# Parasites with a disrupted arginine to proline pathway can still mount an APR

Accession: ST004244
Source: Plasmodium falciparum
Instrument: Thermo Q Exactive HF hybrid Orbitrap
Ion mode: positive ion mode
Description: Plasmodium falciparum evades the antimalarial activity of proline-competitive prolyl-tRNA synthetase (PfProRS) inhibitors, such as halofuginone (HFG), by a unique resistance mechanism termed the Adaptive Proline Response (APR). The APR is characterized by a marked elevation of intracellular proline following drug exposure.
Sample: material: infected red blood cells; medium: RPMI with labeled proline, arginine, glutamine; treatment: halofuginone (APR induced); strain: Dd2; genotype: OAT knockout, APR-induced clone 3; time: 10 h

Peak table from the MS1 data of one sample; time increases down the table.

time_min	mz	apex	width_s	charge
7.35	102.128	8.7e5	6	-
7.35	184.073	6.3e5	4	-
7.36	701.558	8.3e5	4	1
7.36	141.000	3.8e5	4	-
7.37	130.159	5.2e5	3	-
7.37	86.096	5.3e5	2	-
7.38	104.107	3.8e5	2	-
7.38	196.170	2.2e6	1	-
7.38	146.165	6.6e5	4	-
7.38	130.159	4.6e5	1	-
7.38	118.065	3.8e5	3	-
7.39	100.076	2.1e6	3	-
7.39	158.964	3.5e6	1	-
7.39	144.982	5.9e5	5	-
7.40	227.955	8.8e5	1	-
7.40	228.955	7.4e5	1	-
7.40	793.543	5.7e5	3	1
7.41	725.556	3.1e6	3	1
7.41	194.115	5.4e5	4	-
7.41	723.540	4.0e5	3	1
7.42	697.524	4.8e5	3	1
7.43	226.946	2.2e6	2	-
7.43	226.961	7.1e5	2	-
7.44	226.935	4.9e5	1	-
7.44	362.938	4.1e5	2	-
7.44	226.957	2.3e6	4	-
7.44	226.970	5.8e5	2	-
7.45	567.891	3.3e6	7	-
7.45	432.917	1.9e6	8	-
7.45	771.351	1.7e6	5	-
7.45	295.942	1.4e6	8	-
7.45	430.895	5.8e5	3	-
7.45	600.882	5.3e5	5	-
7.45	635.377	4.8e5	1	-
7.45	85.648	4.5e5	6	-
7.45	90.731	4.4e5	8	-
7.46	132.003	7.3e5	7	-
7.47	703.865	2.3e6	7	-
7.47	500.905	1.5e6	7	-
7.47	568.893	1.2e6	7	1
